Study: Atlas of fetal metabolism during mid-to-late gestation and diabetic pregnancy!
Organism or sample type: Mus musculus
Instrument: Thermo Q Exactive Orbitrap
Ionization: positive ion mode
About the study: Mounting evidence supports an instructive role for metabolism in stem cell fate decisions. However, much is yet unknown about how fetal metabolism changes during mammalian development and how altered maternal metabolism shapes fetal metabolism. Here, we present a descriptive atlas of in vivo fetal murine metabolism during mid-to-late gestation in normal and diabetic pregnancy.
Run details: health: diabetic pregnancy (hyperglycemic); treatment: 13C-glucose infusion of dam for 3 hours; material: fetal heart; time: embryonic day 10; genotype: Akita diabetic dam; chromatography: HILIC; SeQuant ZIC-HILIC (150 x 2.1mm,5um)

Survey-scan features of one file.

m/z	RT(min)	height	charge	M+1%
256.060	15.82	5.9e4	-	-
274.789	15.82	5.0e4	-	-
623.830	15.82	4.7e4	-	-
180.964	15.82	4.4e4	-	-
791.797	15.82	4.1e4	-	-
274.863	15.82	4.0e4	-	-
292.921	15.82	4.0e4	-	-
969.281	15.82	3.9e4	2	99
296.866	15.82	3.9e4	-	-
234.868	15.82	3.7e4	-	-
318.965	15.82	3.7e4	-	-
312.908	15.82	3.3e4	-	-
84.964	15.82	3.1e4	-	-
812.307	15.82	3.0e4	-	-
728.324	15.82	2.9e4	-	-
261.122	15.82	2.9e4	-	-
378.880	15.82	2.6e4	-	-
917.768	15.82	2.5e4	-	-
106.961	15.82	1.8e4	-	-
101.004	15.82	1.5e4	-	-
486.841	15.88	3.2e5	-	-
552.812	15.88	3.1e5	-	-
674.840	15.88	2.9e5	-	-
530.831	15.88	2.8e5	-	-
621.858	15.88	2.7e5	-	-
128.994	15.88	2.3e5	-	-
105.043	15.88	2.3e5	-	-
128.974	15.88	2.2e5	-	-
168.971	15.88	2.2e5	-	-
698.795	15.88	2.2e5	-	-
758.823	15.88	2.1e5	1	15
601.849	15.88	2.1e5	-	-
168.954	15.88	1.9e5	-	-
643.840	15.88	1.6e5	-	-
769.814	15.88	1.6e5	-	-
842.806	15.88	1.5e5	1	14
685.831	15.88	1.5e5	-	-
727.822	15.88	1.3e5	-	-
747.832	15.88	1.3e5	-	-
168.941	15.88	1.3e5	-	-
789.824	15.88	1.2e5	-	-
853.796	15.88	1.2e5	-	-
186.957	15.88	1.1e5	-	-
926.789	15.88	1.1e5	-	-
234.931	15.88	1.1e5	-	-
537.876	15.88	1.1e5	-	-
782.778	15.88	1.0e5	-	-
168.976	15.88	9.7e4	-	-
234.880	15.88	9.7e4	-	-
314.903	15.88	9.5e4	-	-
895.788	15.88	9.4e4	-	-
937.779	15.88	9.1e4	-	-
760.796	15.88	9.0e4	-	-
517.866	15.88	8.5e4	-	-
168.919	15.88	8.5e4	-	-
398.886	15.88	8.1e4	-	-
831.814	15.88	7.9e4	-	-
70.316	15.88	7.8e4	-	-
528.858	15.88	7.6e4	-	-
864.787	15.88	7.2e4	-	-
580.369	15.88	7.1e4	-	-
804.760	15.88	7.1e4	-	-
720.777	15.88	7.1e4	-	-
780.804	15.88	6.8e4	-	-
484.897	15.88	6.6e4	-	-
506.875	15.88	6.6e4	-	-
612.840	15.88	6.6e4	-	-
296.936	15.88	6.5e4	-	-
162.929	15.88	6.1e4	-	-
190.954	15.88	5.9e4	-	-
212.033	15.88	5.9e4	-	-
979.769	15.88	5.9e4	-	-
274.962	15.88	5.7e4	-	-
234.903	15.88	5.6e4	-	-
717.333	15.88	5.5e4	-	-
675.342	15.88	5.5e4	-	-
707.813	15.88	5.5e4	-	-
873.805	15.88	5.4e4	-	-
296.976	15.88	5.1e4	-	-
844.778	15.88	4.7e4	-	-
664.351	15.88	4.7e4	-	-
686.333	15.88	4.7e4	-	-
497.857	15.88	4.5e4	-	-
539.848	15.88	4.5e4	-	-
234.967	15.88	4.4e4	-	-
706.343	15.88	4.4e4	-	-
234.872	15.88	4.3e4	-	-
77.205	15.88	4.2e4	-	-
801.316	15.88	3.9e4	-	-
234.942	15.88	3.9e4	-	-
72.758	15.88	3.7e4	-	-
274.891	15.88	3.2e4	-	-
228.952	15.88	3.1e4	-	-
748.333	15.88	2.8e4	-	-
591.360	15.88	2.8e4	-	-
159.150	15.88	2.6e4	-	-
142.006	15.88	2.6e4	-	-
826.741	15.88	2.5e4	-	-
296.988	15.88	2.5e4	-	-
82.027	15.88	2.5e4	-	-
166.975	15.88	2.2e4	-	-
86.536	15.88	2.2e4	-	-
274.973	15.88	2.0e4	-	-
885.298	15.88	2.0e4	-	-
82.090	15.88	1.7e4	-	-
968.780	15.92	2.7e5	1	14
590.858	15.92	2.5e5	-	-
822.797	15.92	2.5e5	1	11
663.850	15.92	2.4e5	-	-
862.815	15.92	2.4e5	-	-
147.999	15.92	2.3e5	-	-
579.867	15.92	2.2e5	-	-
614.813	15.92	2.1e5	-	-
705.841	15.92	1.9e5	-	-
906.779	15.92	1.7e5	1	18
946.798	15.92	1.6e5	-	-
636.795	15.92	1.4e5	-	-
559.858	15.92	1.2e5	-	-
811.805	15.92	1.2e5	-	-
211.952	15.92	1.2e5	-	-
696.822	15.92	1.0e5	-	-
592.804	15.92	8.0e4	-	-
104.009	15.92	7.2e4	-	-
317.917	15.92	7.1e4	-	-
658.775	15.92	6.5e4	-	-
79.647	15.92	5.6e4	-	-
990.760	15.92	5.6e4	-	-
209.973	15.92	5.4e4	-	-
475.875	15.92	4.9e4	-	-
759.324	15.92	4.9e4	2	68
206.944	15.92	4.9e4	-	-
833.786	15.92	4.7e4	-	-
843.306	15.92	4.6e4	-	-
602.350	15.92	4.6e4	-	-
169.980	15.92	3.9e4	-	-
127.970	15.92	3.8e4	-	-
875.778	15.92	3.2e4	-	-
250.934	15.92	2.9e4	-	-
296.052	15.92	2.4e4	-	-
697.323	15.92	2.3e4	-	-
98.310	15.92	2.3e4	-	-
124.097	15.92	2.1e4	-	-
168.969	15.98	2.3e5	-	-
128.950	15.98	2.2e5	-	-
128.964	15.98	1.6e5	-	-
128.943	15.98	1.4e5	-	-
128.946	15.98	9.8e4	-	-
724.818	15.98	9.2e4	-	-
640.836	15.98	8.4e4	-	-
693.818	15.98	7.3e4	-	-
633.350	15.98	6.4e4	-	-
168.961	15.98	6.0e4	-	-
629.845	15.98	5.7e4	-	-
651.827	15.98	5.7e4	-	-
665.822	15.98	3.9e4	-	-
145.981	15.98	2.3e4	-	-
74.229	15.98	2.1e4	-	-
212.903	15.98	1.9e4	-	-
670.805	16.03	1.3e5	-	-
128.934	16.03	1.2e5	-	-
74.097	16.03	9.4e4	-	-
794.805	16.03	9.3e4	-	-
692.787	16.03	8.6e4	-	-
900.771	16.03	8.0e4	-	-
682.828	16.03	7.8e4	-	-
808.801	16.03	6.6e4	-	-
671.836	16.03	5.8e4	-	-
568.786	16.03	5.5e4	-	-
502.814	16.03	5.1e4	-	-
630.788	16.03	5.0e4	-	-
598.845	16.03	5.0e4	-	-
922.752	16.03	4.9e4	-	-
984.752	16.03	4.8e4	-	-
713.827	16.03	4.7e4	-	-
861.783	16.03	4.1e4	-	-
567.844	16.03	2.8e4	-	-
122.946	16.09	2.9e5	-	-
396.849	16.09	2.8e5	-	-
648.823	16.09	2.7e5	-	-
502.840	16.09	2.4e5	-	-
458.876	16.09	2.2e5	-	-
626.841	16.09	2.1e5	-	-
732.805	16.09	2.0e5	-	-
440.840	16.09	1.8e5	-	-
710.823	16.09	1.7e5	-	-
462.821	16.09	1.7e5	-	-
586.823	16.09	1.4e5	-	-
816.788	16.09	1.3e5	-	-
524.822	16.09	1.1e5	-	-
608.804	16.09	7.5e4	-	-
292.909	16.09	7.2e4	-	-
754.787	16.09	6.8e4	-	-
144.910	16.09	6.5e4	-	-
838.770	16.09	5.3e4	-	-
546.804	16.09	4.9e4	-	-
714.771	16.09	3.6e4	-	-
566.840	16.09	3.6e4	-	-
184.947	16.09	3.3e4	-	-
358.855	16.09	3.2e4	-	-
376.891	16.09	2.5e4	-	-
